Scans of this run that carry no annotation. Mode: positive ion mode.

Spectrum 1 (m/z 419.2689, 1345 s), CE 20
150.001 87
177.138 87
215.019 475
269.932 233
275.885 87
285.842 87
297.701 233
357.927 233
416.449 87
419.273 999

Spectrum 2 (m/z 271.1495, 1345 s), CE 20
45.032 726
55.935 230
60.054 374
89.055 474
107.930 230
132.902 151
149.905 302
170.912 158
201.128 65
210.140 65
254.243 999
255.250 467

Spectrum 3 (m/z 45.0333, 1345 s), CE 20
41.082 999
41.495 999

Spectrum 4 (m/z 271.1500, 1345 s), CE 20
57.904 166
72.936 296
74.100 166
97.932 888
148.990 999
155.085 777
167.916 518
174.965 462
228.865 166

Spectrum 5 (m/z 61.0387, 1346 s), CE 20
41.550 264
44.978 999
45.165 264
45.512 264
51.818 264
55.753 294

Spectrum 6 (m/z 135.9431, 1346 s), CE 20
43.992 321
55.934 999
56.941 785

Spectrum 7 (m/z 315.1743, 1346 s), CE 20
98.985 999
132.029 195
134.154 195
141.865 434
148.921 565
211.773 195
213.873 195
241.802 195
243.177 195
272.746 195
301.344 195
308.853 195

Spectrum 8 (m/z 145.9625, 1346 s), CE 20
41.097 138
55.934 999
59.882 138
82.426 138
83.894 138
84.958 707
91.166 138
97.499 138
98.795 138
109.411 138
123.464 138
143.682 138

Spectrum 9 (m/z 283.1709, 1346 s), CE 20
40.158 60
41.038 516
43.816 60
45.033 999
55.056 208
57.069 335
72.090 349
73.024 550
81.069 375
89.058 255
106.064 161
128.959 134
171.853 362
180.003 275

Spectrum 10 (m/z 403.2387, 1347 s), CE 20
58.041 58
61.041 451
73.032 226
137.934 58
253.220 58
264.020 239
320.281 58
345.232 219
392.267 58
403.238 999

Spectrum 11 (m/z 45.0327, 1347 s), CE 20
43.073 999

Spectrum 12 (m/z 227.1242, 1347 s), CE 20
45.033 749
55.934 545
57.985 204
63.996 204
99.073 204
151.034 500
175.829 204
190.931 204
212.125 999
220.974 204

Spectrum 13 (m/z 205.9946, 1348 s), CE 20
45.032 999
58.887 180
92.950 180
155.171 180

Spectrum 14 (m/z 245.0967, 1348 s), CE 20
41.040 999
87.902 170
146.937 170
194.198 170
195.122 170
203.081 170
211.754 170

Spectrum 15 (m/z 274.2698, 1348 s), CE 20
43.053 403
54.946 275
70.939 82
105.129 82
113.117 82
159.979 312
167.955 165
175.936 82
176.984 376
194.988 257
203.047 532
231.998 339
232.918 403
274.270 999

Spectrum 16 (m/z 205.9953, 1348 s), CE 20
55.014 771
72.935 999
105.094 158
135.170 158
189.029 158

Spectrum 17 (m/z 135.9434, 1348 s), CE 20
44.178 999
69.709 999
71.586 999

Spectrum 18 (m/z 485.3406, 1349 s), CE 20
43.054 559
121.063 999
134.063 120
139.950 120
212.776 120
237.055 120
242.957 120
294.225 120
305.231 320
320.824 519
321.177 120
358.124 133
368.277 533
399.297 839

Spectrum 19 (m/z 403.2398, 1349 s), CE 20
119.112 111
132.923 419
213.271 111
248.892 111
293.880 111
323.867 222
341.874 370
344.339 617
354.380 111
365.706 111
403.240 999

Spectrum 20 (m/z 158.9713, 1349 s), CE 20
55.934 257
56.942 999
59.049 347
70.957 264
91.905 62
144.136 62

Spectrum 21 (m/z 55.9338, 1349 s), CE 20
49.888 59
55.933 999

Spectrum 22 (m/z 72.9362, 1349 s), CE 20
43.959 34
47.745 34
48.068 38
55.933 999
56.277 34
66.959 34
72.934 177

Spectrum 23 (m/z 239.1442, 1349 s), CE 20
41.988 130
45.033 999
55.933 118
56.941 127
70.959 118
84.044 101
101.975 113
110.950 72
117.869 38
139.112 75
140.083 26
147.975 110
165.992 130
177.989 162

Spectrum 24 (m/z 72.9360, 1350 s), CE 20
55.933 999
66.451 257
67.516 257

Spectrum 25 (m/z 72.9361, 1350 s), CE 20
46.977 187
47.575 187
55.934 999
56.185 229
59.342 187
66.671 187
69.475 187
72.940 728

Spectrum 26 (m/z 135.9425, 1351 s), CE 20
49.059 999
97.934 999
108.997 999

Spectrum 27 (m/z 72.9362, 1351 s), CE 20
43.595 125
55.935 999
72.936 680

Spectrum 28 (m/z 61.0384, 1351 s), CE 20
48.576 999
51.132 999
53.545 999

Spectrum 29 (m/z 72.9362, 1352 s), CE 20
55.933 999
72.936 248

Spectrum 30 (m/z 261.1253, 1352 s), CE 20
48.962 176
52.941 901
55.932 960
56.942 999
59.080 176
64.902 176
129.059 176
131.947 823
165.089 627
173.969 411
195.809 176
216.756 176

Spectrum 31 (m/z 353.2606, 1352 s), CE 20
61.065 161
81.068 410
100.943 161
202.110 161
244.936 161
249.982 303
252.895 999
304.784 161
317.133 161

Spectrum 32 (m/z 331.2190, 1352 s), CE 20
41.041 373
55.934 999
85.100 494
87.970 384
97.910 560
140.909 307
148.988 593
165.990 384
209.963 395
210.969 373
211.940 384
227.941 560
313.271 582
331.219 527

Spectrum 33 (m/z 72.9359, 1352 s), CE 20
43.063 101
44.595 101
51.927 101
55.932 999
68.011 101
72.940 449

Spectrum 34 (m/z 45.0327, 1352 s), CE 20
44.318 999

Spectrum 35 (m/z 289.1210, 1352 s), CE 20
67.053 120
105.067 999
115.954 265
150.910 554
164.197 108
202.029 108
205.153 470
239.936 373
255.205 349

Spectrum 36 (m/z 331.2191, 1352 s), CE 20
55.934 155
59.029 201
105.979 283
132.901 283
166.930 283
175.009 165
183.908 211
208.951 221
222.162 221
242.952 252
244.946 175
273.027 206
317.072 175
331.220 999

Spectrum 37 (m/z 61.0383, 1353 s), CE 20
49.739 999
50.319 999

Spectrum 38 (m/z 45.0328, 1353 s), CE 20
41.033 999

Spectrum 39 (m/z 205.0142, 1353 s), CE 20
68.088 219
84.955 999
129.048 219
135.055 219
148.988 828
195.796 219

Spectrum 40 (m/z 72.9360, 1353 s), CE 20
45.998 195
47.962 195
55.932 999
61.750 195

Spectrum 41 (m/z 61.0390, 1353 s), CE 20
47.088 999

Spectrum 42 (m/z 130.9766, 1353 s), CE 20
48.777 173
53.938 999
55.932 922
56.965 634
59.877 173
85.720 173
104.255 173
113.712 173
116.509 173
119.463 173

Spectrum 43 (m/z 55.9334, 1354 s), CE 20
48.718 128
49.644 128
55.935 999

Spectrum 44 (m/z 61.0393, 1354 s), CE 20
40.168 999
41.234 999
45.150 999
52.072 999
56.508 999
59.435 999

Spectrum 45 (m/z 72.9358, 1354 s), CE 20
55.934 999
56.935 66
64.122 66
66.904 66
69.014 66

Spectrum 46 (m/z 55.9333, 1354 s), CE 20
48.462 76
52.545 76
55.934 999

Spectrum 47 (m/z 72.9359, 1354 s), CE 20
46.596 195
48.707 195
48.927 195
55.932 999
62.588 195
66.407 195

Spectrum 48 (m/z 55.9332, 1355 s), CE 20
41.124 155
47.210 155
55.934 999

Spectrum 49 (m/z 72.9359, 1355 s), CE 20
46.598 140
50.280 140
55.934 999
60.399 140
72.937 297

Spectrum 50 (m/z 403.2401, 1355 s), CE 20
91.090 84
116.944 84
142.178 84
145.096 84
174.978 327
207.866 187
225.204 84
231.206 84
242.115 84
267.065 84
271.010 84
273.910 84
301.123 84
403.240 999

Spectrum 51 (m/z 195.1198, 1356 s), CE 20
56.966 999
67.023 214
86.890 214
130.911 214
150.055 928
168.152 214

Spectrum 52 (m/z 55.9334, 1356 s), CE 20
50.836 43
55.934 999

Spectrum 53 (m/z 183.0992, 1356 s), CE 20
45.032 999
53.037 845
99.107 346
156.806 346
164.154 346
175.024 346
178.081 346

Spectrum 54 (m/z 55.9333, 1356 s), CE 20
48.819 57
53.534 57
55.934 999

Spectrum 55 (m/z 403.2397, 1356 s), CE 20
46.901 184
106.006 184
234.025 184
235.784 184
236.271 184
251.899 999
266.896 184
270.945 836
282.895 734
306.702 184
332.909 184
386.134 184

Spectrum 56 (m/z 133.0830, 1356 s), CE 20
49.459 132
51.601 132
60.590 132
66.835 132
72.105 132
72.937 999
84.783 132
101.259 132
106.820 132
110.945 132

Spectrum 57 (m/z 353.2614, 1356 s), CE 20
45.032 999
45.045 432
99.945 472
133.084 419
143.857 472
149.903 338
151.897 135
159.980 391
161.957 661
217.855 540
220.781 189
234.839 756
245.992 742
294.826 486

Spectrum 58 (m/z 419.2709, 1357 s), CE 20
63.049 81
112.097 81
119.968 81
150.978 459
158.891 81
200.853 180
217.182 81
242.017 81
253.826 387
261.880 90
274.946 81
329.857 297
359.214 207
419.270 999

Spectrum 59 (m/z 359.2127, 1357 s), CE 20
43.055 999
54.932 120
59.923 120
71.066 120
104.014 120
209.931 333
230.945 426
260.906 373
265.240 120
265.847 639
307.953 120
314.767 120
359.214 493

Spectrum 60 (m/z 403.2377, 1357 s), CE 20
55.934 302
62.072 60
148.157 60
177.913 60
200.255 60
224.898 268
286.286 67
287.822 60
287.923 60
300.011 235
305.680 67
361.278 60
371.034 60
403.239 999

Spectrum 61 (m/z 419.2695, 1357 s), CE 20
49.937 143
60.040 143
88.934 143
148.009 999
165.873 143
166.110 143
193.988 143
194.801 143
200.771 143
211.178 143
236.837 143
241.851 602
341.231 460
419.271 777

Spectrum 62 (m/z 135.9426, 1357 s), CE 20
40.551 290
71.928 999
77.801 290
85.107 290
104.972 290
108.259 290

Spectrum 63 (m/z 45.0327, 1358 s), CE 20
43.686 999

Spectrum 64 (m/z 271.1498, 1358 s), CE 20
43.018 443
55.933 207
108.847 85
132.899 603
150.933 999
160.908 471
161.093 179
164.826 85
214.821 85
233.122 85
254.245 302
259.152 85

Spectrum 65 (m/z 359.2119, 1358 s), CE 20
200.191 155
202.870 551
206.057 155
210.937 637
244.946 448
265.202 534
302.002 155
327.767 155
336.406 155
359.207 999

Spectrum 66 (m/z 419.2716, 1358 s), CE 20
80.947 376
85.049 77
85.991 77
133.986 77
185.138 77
284.833 77
302.964 77
337.907 495
343.847 299
349.408 350
390.237 512
419.269 999

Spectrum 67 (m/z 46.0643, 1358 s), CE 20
42.956 999

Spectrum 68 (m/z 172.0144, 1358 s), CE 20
62.349 999
77.181 999
78.379 999
79.675 999
111.794 999

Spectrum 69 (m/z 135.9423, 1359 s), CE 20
41.991 899
55.069 899
70.202 999
78.156 899
104.701 899
108.731 899
119.679 899

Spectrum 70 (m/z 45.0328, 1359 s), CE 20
42.471 999

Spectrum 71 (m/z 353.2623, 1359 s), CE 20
45.034 896
61.040 999
75.078 155
158.903 706
164.987 551
174.977 448
177.943 155
189.929 155
203.848 637
226.917 706
234.884 775
273.904 413
279.208 603
289.914 586

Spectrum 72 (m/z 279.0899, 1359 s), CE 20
55.933 447
56.942 947
70.956 500
72.937 597
135.943 522
142.977 999
144.957 477
146.948 850
154.074 328
158.971 619
176.984 470
177.005 380
177.962 485
219.984 343

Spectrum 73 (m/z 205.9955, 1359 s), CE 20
40.969 608
45.338 130
49.852 130
51.808 130
52.108 130
55.980 478
56.412 130
56.942 999
62.859 130
65.037 724
67.986 130
71.021 130
132.967 666
146.969 290

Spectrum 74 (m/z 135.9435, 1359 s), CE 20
40.295 999
62.852 999
70.190 999
72.314 999
90.479 999
93.955 999
120.893 999

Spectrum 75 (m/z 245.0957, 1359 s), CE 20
57.070 530
68.878 183
85.947 183
101.969 183
130.146 183
146.974 999
188.960 183

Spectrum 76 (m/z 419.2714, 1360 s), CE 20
83.019 899
138.821 225
157.975 874
162.161 225
164.814 225
237.985 225
260.871 974
283.262 749
353.310 225
357.190 225
363.444 225
419.268 999

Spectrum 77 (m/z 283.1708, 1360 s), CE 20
42.125 80
43.017 787
43.054 999
45.036 822
47.037 451
56.062 380
57.068 866
61.041 407
129.126 248
163.143 398
166.984 256
188.160 106
190.944 256
239.026 477

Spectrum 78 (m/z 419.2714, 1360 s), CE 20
43.053 313
48.962 61
50.908 61
76.017 61
83.018 265
172.984 116
192.909 211
193.155 68
204.896 204
294.858 251
300.009 326
303.227 285
328.907 204
419.270 999

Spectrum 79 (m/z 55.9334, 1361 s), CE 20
40.977 98
49.405 98
53.718 98
55.933 999

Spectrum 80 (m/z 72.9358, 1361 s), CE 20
41.582 62
47.486 62
52.901 62
54.904 62
55.689 62
55.934 999
64.242 62
64.333 62

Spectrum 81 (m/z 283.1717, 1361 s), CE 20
40.894 46
45.033 999
46.144 46
50.248 46
57.069 435
58.117 46
61.373 46
63.216 46
81.069 246
81.708 46
98.951 210
110.102 149
111.079 179
118.896 113

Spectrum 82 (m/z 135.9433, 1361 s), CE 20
55.933 999
95.081 128
97.029 128
97.057 128
122.961 128
130.001 128

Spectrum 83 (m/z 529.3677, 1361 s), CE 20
61.039 644
74.989 145
101.003 145
133.085 709
166.093 709
179.961 145
202.931 451
244.940 145
302.068 145
315.179 999
327.821 161
338.409 145
391.933 161
392.029 226

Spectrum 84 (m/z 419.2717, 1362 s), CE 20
109.099 214
124.989 245
138.052 232
156.869 57
207.828 189
234.872 57
238.951 214
241.821 251
250.084 57
250.128 57
262.864 57
359.207 94
360.322 82
419.269 999

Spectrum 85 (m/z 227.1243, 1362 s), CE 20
44.047 999
45.036 555
50.917 100
57.057 100
96.080 100
106.955 100
129.148 100
210.111 100
224.751 100

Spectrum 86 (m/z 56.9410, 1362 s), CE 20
44.092 999

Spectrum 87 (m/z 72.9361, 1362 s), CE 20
42.033 162
44.653 29
53.416 29
55.567 29
55.934 999
56.934 120
57.934 101
72.934 89

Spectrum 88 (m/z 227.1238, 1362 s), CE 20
51.023 999
93.072 847
112.153 152
118.859 152
122.067 694
131.975 152
170.048 152
203.870 762
217.849 152

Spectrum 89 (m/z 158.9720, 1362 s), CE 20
55.935 148
56.942 999
57.882 54
100.058 44
104.306 44
114.228 44
135.581 44

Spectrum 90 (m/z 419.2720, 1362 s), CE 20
53.010 115
99.045 115
119.832 115
200.251 115
246.973 230
271.108 115
303.994 115
350.267 115
356.792 115
360.818 115
385.862 115
419.269 999

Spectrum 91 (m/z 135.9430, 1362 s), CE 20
133.031 999

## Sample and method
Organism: Homo sapiens
MS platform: Bruker TIMS tof MS
Run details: material: urine; extract: FASP filtrate; factor: Metabolite peak Area; sample source: Urine; chromatography: Reversed phase; Bruker Intensity Solo 1.8 C18-2 (2.1 × 100 mm 1.8 μm 90 Å)
Study: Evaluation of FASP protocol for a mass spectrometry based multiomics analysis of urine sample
